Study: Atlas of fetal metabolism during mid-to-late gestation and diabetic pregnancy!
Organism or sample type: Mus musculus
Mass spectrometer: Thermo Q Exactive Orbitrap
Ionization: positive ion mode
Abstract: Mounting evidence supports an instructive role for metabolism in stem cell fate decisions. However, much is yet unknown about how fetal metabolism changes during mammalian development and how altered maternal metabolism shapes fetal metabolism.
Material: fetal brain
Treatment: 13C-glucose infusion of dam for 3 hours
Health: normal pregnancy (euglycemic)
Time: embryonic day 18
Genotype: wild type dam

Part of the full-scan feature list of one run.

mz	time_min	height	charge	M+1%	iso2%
288.1307	12.30	1.3e4	-	-	-
195.0646	12.30	1.0e4	-	-	-
147.0917	12.35	2.0e5	1	12	-
147.1307	12.35	1.8e5	-	-	-
315.1991	12.35	1.5e5	-	-	-
129.1019	12.35	1.0e5	-	-	-
337.1809	12.35	9.2e4	-	-	-
315.1865	12.35	8.6e4	-	-	-
210.1080	12.35	5.3e4	-	-	-
317.2171	12.35	5.0e4	-	-	-
340.1883	12.35	4.9e4	-	-	-
423.1813	12.35	4.1e4	-	-	-
337.1684	12.35	3.9e4	-	-	-
331.1636	12.35	3.2e4	-	-	-
212.0760	12.35	3.0e4	-	-	-
207.0914	12.35	2.6e4	-	-	-
306.0808	12.35	1.8e4	-	-	-
236.1118	12.35	1.0e4	-	-	-
394.1878	12.35	1.0e4	-	-	-
415.2099	12.35	9.9e3	-	-	-
354.2835	12.35	9.9e3	-	-	-
300.1936	12.35	9.6e3	-	-	-
202.1433	12.35	7.9e3	-	-	-
104.0991	12.35	7.6e3	-	-	-
490.1636	12.40	2.1e5	1	18	-
512.1452	12.40	6.3e4	-	-	-
204.1338	12.40	3.3e4	-	-	-
636.2538	12.40	2.8e4	-	-	-
652.2325	12.40	1.5e4	-	-	-
146.1173	12.40	1.3e4	-	-	-
277.1982	12.40	1.2e4	-	-	-
130.1257	12.40	1.2e4	-	-	-
250.1792	12.40	8.4e3	-	-	-
147.1171	12.46	1.8e5	-	-	-
84.0811	12.46	1.4e5	1	7	-
147.1199	12.46	9.2e4	-	-	-
212.1770	12.46	7.4e4	-	-	-
147.1245	12.46	6.2e4	-	-	-
147.1020	12.46	5.5e4	-	-	-
147.0972	12.46	4.9e4	-	-	-
260.1709	12.46	4.6e4	-	-	-
957.3322	12.46	3.3e4	1	40	-
173.0806	12.46	2.2e4	-	-	-
212.0776	12.46	2.1e4	-	-	-
212.1205	12.46	1.9e4	-	-	-
712.2618	12.46	1.7e4	-	-	-
173.1166	12.46	1.2e4	-	-	-
194.0886	12.46	1.1e4	-	-	-
225.0893	12.46	1.1e4	-	-	-
147.1593	12.52	2.0e5	1	8	-
212.1266	12.52	1.1e5	-	-	-
147.1365	12.52	9.5e4	-	-	-
935.3537	12.52	4.7e4	-	-	-
212.1382	12.52	4.6e4	-	-	-
385.2429	12.52	2.7e4	-	-	-
193.1329	12.52	2.5e4	-	-	-
112.0756	12.52	1.9e4	-	-	-
186.1232	12.52	1.9e4	-	-	-
212.0484	12.52	1.9e4	-	-	-
74.0235	12.52	1.7e4	-	-	-
257.1679	12.52	1.7e4	-	-	-
130.1018	12.52	1.5e4	-	-	-
189.1129	12.52	1.5e4	-	-	-
384.2196	12.52	1.3e4	-	-	-
154.0858	12.52	1.2e4	-	-	-
177.0542	12.52	1.1e4	-	-	-
232.1172	12.52	9.2e3	-	-	-
128.1068	12.52	9.0e3	-	-	-
276.0703	12.57	1.8e5	1	11	-
194.0442	12.57	1.3e5	-	-	-
286.0546	12.57	1.1e5	1	15	-
212.0548	12.57	1.1e5	1	11	-
212.1046	12.57	1.0e5	-	-	-
400.2427	12.57	1.0e5	-	-	-
258.0599	12.57	9.3e4	-	-	-
213.0938	12.57	9.0e4	-	-	-
679.2677	12.57	8.3e4	1	34	-
986.1936	12.57	8.3e4	1	39	-
353.1177	12.57	7.7e4	-	-	-
811.2242	12.57	5.4e4	1	34	-
276.1947	12.57	5.0e4	-	-	-
326.0891	12.57	3.8e4	-	-	-
981.2390	12.57	3.7e4	-	-	-
367.1334	12.57	3.5e4	-	-	-
80.5181	12.57	3.4e4	-	-	-
643.1432	12.57	3.3e4	-	-	-
401.0488	12.57	3.3e4	-	-	-
240.0493	12.57	2.8e4	-	-	-
546.1573	12.57	2.4e4	-	-	-
176.0334	12.57	2.2e4	-	-	-
84.0439	12.57	2.0e4	-	-	-
87.0067	12.57	2.0e4	-	-	-
128.0704	12.57	1.8e4	-	-	-
827.1950	12.57	1.7e4	-	-	-
222.0392	12.57	1.4e4	-	-	-
117.0439	12.57	1.3e4	-	-	-
114.0549	12.57	1.3e4	-	-	-
117.1021	12.57	1.2e4	-	-	-
242.1569	12.57	1.2e4	-	-	-
226.1067	12.57	1.0e4	-	-	-
240.1699	12.57	9.6e3	-	-	-
621.0668	12.57	9.6e3	-	-	-
492.1807	12.62	1.1e5	1	26	-
212.1299	12.62	9.6e4	-	-	-
177.1017	12.62	9.1e4	-	-	-
147.0875	12.62	8.4e4	-	-	-
174.1232	12.62	8.3e4	-	-	-
251.1592	12.62	6.8e4	-	-	-
681.0989	12.62	6.4e4	-	-	-
533.1626	12.62	6.3e4	-	-	-
687.1088	12.62	5.8e4	1	32	-
229.1538	12.62	5.0e4	-	-	-
73.9024	12.62	4.8e4	-	-	-
257.1790	12.62	4.1e4	-	-	-
130.0493	12.62	3.7e4	-	-	-
571.1182	12.62	3.7e4	-	-	-
567.2486	12.62	3.5e4	-	-	-
490.1489	12.62	3.1e4	-	-	-
876.2111	12.62	2.9e4	-	-	-
492.1386	12.62	2.4e4	-	-	-
833.2086	12.62	2.0e4	-	-	-
342.2012	12.62	2.0e4	-	-	-
73.3518	12.62	2.0e4	-	-	-
439.2092	12.62	1.9e4	-	-	-
147.0801	12.62	1.8e4	-	-	-
813.2098	12.62	1.8e4	-	-	-
246.1395	12.62	1.8e4	-	-	-
216.6310	12.62	1.6e4	-	-	-
262.0495	12.62	1.3e4	-	-	-
498.1697	12.62	1.2e4	-	-	-
216.1226	12.62	8.4e3	-	-	-
160.0751	12.67	8.6e4	-	-	-
212.0628	12.67	8.4e4	1	11	-
385.0713	12.67	6.3e4	1	28	-
123.5941	12.67	4.5e4	-	-	-
247.1775	12.67	3.2e4	-	-	-
102.0551	12.67	3.1e4	-	-	-
382.1991	12.67	3.0e4	-	-	-
252.1627	12.67	2.1e4	-	-	-
463.0939	12.67	2.1e4	-	-	-
330.2011	12.67	1.3e4	-	-	-
189.1228	12.67	1.1e4	-	-	-
348.0708	12.67	1.0e4	-	-	-
229.1987	12.67	1.0e4	-	-	-
536.1630	12.67	8.6e3	-	-	-
270.1799	12.67	8.0e3	-	-	-
506.1275	12.73	2.9e4	-	-	-
141.1130	12.73	2.3e4	-	-	-
388.1879	12.73	1.1e4	-	-	-
442.0214	12.73	1.1e4	-	-	-
271.2257	12.73	1.1e4	-	-	-
264.1581	12.73	8.9e3	-	-	-
366.0392	12.79	1.0e5	1	15	-
212.1742	12.79	4.3e4	-	-	-
236.0726	12.79	3.5e4	-	-	-
423.0301	12.79	1.6e4	-	-	-
206.1019	12.79	8.4e3	-	-	-
175.1090	12.84	9.0e4	-	-	-
407.0532	12.84	2.4e4	-	-	-
388.0209	12.84	2.2e4	-	-	-
243.1364	12.84	2.0e4	-	-	-
266.0777	12.84	1.6e4	-	-	-
464.0169	12.84	1.6e4	-	-	-
300.1936	12.84	1.4e4	-	-	-
382.0132	12.84	1.4e4	-	-	-
185.0681	12.84	1.2e4	-	-	-
100.0395	12.84	7.2e3	-	-	-
175.0579	12.90	1.1e5	-	-	-
191.0761	12.90	9.9e4	-	-	-
212.0136	12.90	6.9e4	-	-	-
175.1820	12.90	5.8e4	-	-	-
175.1410	12.90	4.4e4	-	-	-
175.1508	12.90	4.3e4	-	-	-
212.1090	12.90	3.5e4	-	-	-
212.0530	12.90	3.1e4	-	-	-
621.4424	12.90	1.9e4	-	-	-
289.0523	12.90	1.8e4	-	-	-
249.0663	12.90	1.5e4	-	-	-
267.0708	12.90	1.4e4	-	-	-
207.1238	12.90	1.0e4	-	-	-
180.1013	12.90	9.9e3	-	-	-
151.0862	12.90	7.3e3	-	-	-
175.1121	12.95	1.7e5	-	-	-
175.0560	12.95	1.5e5	-	-	-
123.0402	12.95	1.2e5	1	13	-
175.0936	12.95	1.1e5	-	-	-
175.1311	12.95	3.4e4	-	-	-
175.1020	12.95	3.0e4	-	-	-
231.0686	12.95	2.5e4	-	-	-
284.1957	12.95	1.6e4	-	-	-
238.1791	12.95	1.5e4	-	-	-
330.0717	12.95	1.3e4	-	-	-
196.1172	12.95	1.0e4	-	-	-
99.0555	12.95	7.5e3	-	-	-
153.1269	12.95	7.0e3	-	-	-
115.0946	12.95	6.4e3	-	-	-
158.0920	13.01	1.2e5	-	-	-
146.1647	13.01	8.8e4	-	-	-
257.1525	13.01	6.0e4	-	-	-
178.1284	13.01	5.7e4	-	-	-
70.0650	13.01	3.6e4	-	-	-
349.2291	13.01	3.5e4	-	-	-
130.0972	13.01	2.3e4	-	-	-
188.1751	13.01	2.1e4	-	-	-
213.0740	13.01	2.1e4	-	-	-
317.0583	13.01	2.0e4	-	-	-
371.2109	13.01	1.7e4	-	-	-
179.1315	13.01	1.5e4	-	-	-
164.0079	13.01	1.5e4	-	-	-
179.0900	13.01	1.2e4	-	-	-
157.1080	13.01	1.2e4	-	-	-
167.1062	13.01	1.2e4	-	-	-
253.1791	13.01	7.8e3	-	-	-
198.0065	13.01	7.8e3	-	-	-
185.1532	13.01	7.5e3	-	-	-
181.1216	13.01	6.9e3	-	-	-
197.1529	13.01	6.7e3	-	-	-
128.0816	13.01	6.5e3	-	-	-
219.0821	13.06	9.1e4	1	8	-
175.1248	13.06	9.0e4	-	-	-
175.1489	13.06	5.0e4	-	-	-
238.1140	13.06	4.6e4	-	-	-
175.1066	13.06	3.4e4	-	-	-
219.1078	13.06	3.1e4	-	-	-
254.0915	13.06	2.3e4	-	-	-
218.9835	13.06	1.7e4	-	-	-
621.3163	13.06	1.2e4	-	-	-
408.1870	13.06	1.1e4	-	-	-
190.1434	13.06	9.5e3	-	-	-
240.1116	13.06	7.9e3	-	-	-
112.0505	13.06	7.5e3	-	-	-
246.2420	13.06	7.2e3	-	-	-
187.1323	13.06	6.9e3	-	-	-
299.2569	13.06	6.7e3	-	-	-
237.0804	13.11	3.0e4	-	-	-
175.1333	13.11	3.0e4	-	-	-
295.0766	13.11	2.5e4	-	-	-
259.0743	13.11	1.3e4	-	-	-
175.3035	13.11	1.3e4	-	-	-
253.0954	13.11	1.3e4	-	-	-
277.0721	13.11	1.2e4	-	-	-
178.9856	13.11	1.1e4	-	-	-
317.0460	13.11	1.1e4	-	-	-
415.2096	13.11	6.7e3	-	-	-
255.0966	13.17	9.0e4	1	13	-
201.9722	13.17	2.0e4	-	-	-
125.0377	13.17	1.7e4	-	-	-
195.0644	13.17	1.0e4	-	-	-
570.9963	13.17	9.4e3	-	-	-
180.9035	13.17	7.6e3	-	-	-
183.1375	13.17	7.5e3	-	-	-
353.2054	13.17	7.2e3	-	-	-
447.3451	13.17	7.0e3	-	-	-
185.9898	13.17	6.9e3	-	-	-
164.0664	13.23	2.0e5	1	5	15
212.0106	13.23	5.1e4	-	-	-
124.0409	13.23	1.3e4	-	-	-
218.8947	13.23	6.4e3	-	-	-
175.1422	13.29	6.5e4	-	-	-
220.9245	13.29	1.6e4	-	-	-
139.0498	13.29	1.1e4	-	-	-
158.9215	13.29	9.2e3	-	-	-
336.9137	13.29	8.7e3	-	-	-
138.0546	13.29	6.5e3	-	-	-
182.1171	13.29	5.8e3	-	-	-
165.0670	13.34	2.3e4	-	-	-
354.0344	13.34	1.4e4	-	-	-
161.0917	13.34	5.5e3	-	-	-
222.9201	13.40	1.4e4	-	-	-
154.9898	13.40	1.2e4	-	-	-
148.0792	13.40	7.6e3	-	-	-
225.1222	13.40	7.0e3	-	-	-
299.3044	13.40	6.0e3	-	-	-
213.1115	13.40	6.0e3	-	-	-
217.0813	13.40	5.6e3	-	-	-
252.1624	13.46	2.5e4	2	29	-
189.1039	13.46	8.6e3	-	-	-
244.0326	13.46	7.5e3	-	-	-
82.0141	13.46	7.3e3	-	-	-
221.0734	13.46	5.1e3	-	-	-
451.1178	13.52	7.7e4	1	26	15
142.9477	13.52	7.2e4	-	-	-
473.1000	13.52	3.1e4	-	-	-
212.0635	13.52	2.9e4	-	-	-
189.1412	13.52	9.3e3	-	-	-
189.1480	13.52	8.0e3	-	-	-
225.0197	13.52	6.4e3	-	-	-
198.0068	13.52	6.3e3	-	-	-
92.0708	13.52	5.9e3	-	-	-
219.0465	13.52	5.5e3	-	-	-
190.1312	13.57	3.9e4	-	-	-
203.0060	13.57	3.6e4	-	-	-
211.1161	13.57	3.2e4	-	-	-
144.1127	13.57	2.4e4	-	-	-
400.2218	13.57	2.0e4	-	-	-
217.9493	13.57	1.8e4	-	-	-
242.9985	13.57	1.5e4	-	-	-
340.0400	13.57	6.4e3	-	-	-
190.9568	13.57	5.8e3	-	-	-
206.1385	13.57	5.6e3	-	-	-
220.9187	13.57	4.8e3	-	-	-
223.9536	13.63	2.1e4	-	-	-
189.1631	13.63	1.8e4	-	-	-
189.2035	13.63	1.3e4	-	-	-
233.0980	13.63	9.2e3	-	-	-
260.0096	13.63	7.3e3	-	-	-
200.9674	13.63	6.4e3	-	-	-
195.9735	13.63	6.2e3	-	-	-
218.1858	13.69	7.6e3	-	-	-
354.0222	13.69	6.3e3	-	-	-
213.1229	13.69	5.6e3	-	-	-
240.9242	13.69	5.5e3	-	-	-
193.0012	13.75	1.1e4	-	-	-
239.9315	13.75	1.0e4	-	-	-
286.2002	13.75	4.7e3	-	-	-
112.0757	13.81	6.7e3	-	-	-
215.0154	13.81	6.4e3	-	-	-
91.0543	13.81	4.2e3	-	-	-
469.0190	13.87	1.1e4	-	-	-
366.9090	13.87	9.9e3	-	-	-
138.0659	13.87	5.9e3	-	-	-
159.1236	13.87	5.7e3	-	-	-
279.0921	13.87	5.1e3	-	-	-
219.9885	13.87	4.7e3	-	-	-
164.1358	13.87	4.5e3	-	-	-
262.8872	13.92	9.3e4	-	-	-
274.9583	13.92	8.9e4	-	-	-
279.9137	13.92	5.3e4	-	-	-
284.8690	13.92	4.8e4	-	-	-
212.0626	13.92	3.5e4	-	-	-
306.8510	13.92	1.5e4	-	-	-
360.9048	13.92	9.1e3	-	-	-
344.9273	13.92	7.9e3	-	-	-
300.8429	13.92	7.9e3	-	-	-
278.8609	13.92	6.9e3	-	-	-
259.9364	13.92	5.9e3	-	-	-
325.8829	13.92	5.5e3	-	-	-
274.2728	13.92	5.4e3	-	-	-
325.8952	13.99	1.2e4	-	-	-
212.0748	13.99	1.2e4	-	-	-
320.9273	13.99	7.5e3	-	-	-
135.0801	14.04	5.0e3	-	-	-
331.0009	14.04	4.8e3	-	-	-
287.2205	14.04	4.3e3	-	-	-
253.1465	14.04	3.9e3	-	-	-
156.1378	14.10	4.2e3	-	-	-
216.1952	14.16	4.8e3	-	-	-
262.1426	14.22	9.1e3	-	-	-
180.0861	14.22	7.0e3	-	-	-
270.1800	14.22	6.7e3	-	-	-
218.1015	14.22	6.1e3	-	-	-
415.2094	14.22	4.9e3	-	-	-
406.2209	14.22	4.8e3	-	-	-
245.1488	14.22	4.7e3	-	-	-
337.8977	14.28	1.6e5	-	-	-
354.9242	14.28	1.2e5	-	-	-
342.8531	14.28	4.8e4	-	-	-
364.8350	14.28	3.9e4	-	-	-
400.8938	14.28	1.9e4	-	-	-
342.2008	14.28	6.1e3	-	-	-
118.0724	14.28	5.8e3	-	-	-
299.3044	14.28	5.5e3	-	-	-
200.2005	14.28	5.3e3	-	-	-
246.2420	14.28	5.1e3	-	-	-
359.8795	14.34	4.3e4	-	-	-
212.1310	14.34	2.6e4	-	-	-
386.8164	14.34	1.3e4	-	-	-
405.8488	14.34	1.3e4	-	-	-
548.9854	14.34	6.4e3	-	-	-
286.2002	14.34	4.4e3	-	-	-
416.8710	14.40	6.2e3	-	-	-
141.0505	14.46	4.7e4	-	-	-
212.1749	14.46	3.2e4	-	-	-
227.1381	14.46	4.9e3	-	-	-
183.9742	14.46	4.5e3	-	-	-
143.0481	14.51	7.9e3	-	-	-
267.9755	14.51	5.3e3	-	-	-
137.9799	14.51	4.7e3	-	-	-
190.9568	14.51	4.3e3	-	-	-
149.0593	14.58	5.3e3	-	-	-
314.0481	14.58	4.9e3	-	-	-
244.2261	14.58	4.2e3	-	-	-
338.3402	14.58	4.2e3	-	-	-
124.0427	14.63	8.2e3	-	-	-
226.1791	14.63	5.0e3	-	-	-
212.0732	14.69	2.2e4	-	-	-
710.0754	14.69	6.9e3	-	-	-
252.0480	14.69	5.6e3	-	-	-
220.9186	14.69	4.1e3	-	-	-
212.0117	14.75	4.1e4	-	-	-
104.0426	14.75	5.3e3	-	-	-
212.1219	14.81	1.1e4	-	-	-
139.0750	14.81	5.4e3	-	-	-
221.0734	14.81	4.4e3	-	-	-
434.8903	14.87	2.5e4	-	-	-
497.8862	14.87	1.1e4	-	-	-
417.8635	14.87	1.0e4	-	-	-
709.9328	14.93	8.0e3	-	-	-
439.8459	14.93	8.0e3	-	-	-
240.9971	14.93	6.0e3	-	-	-
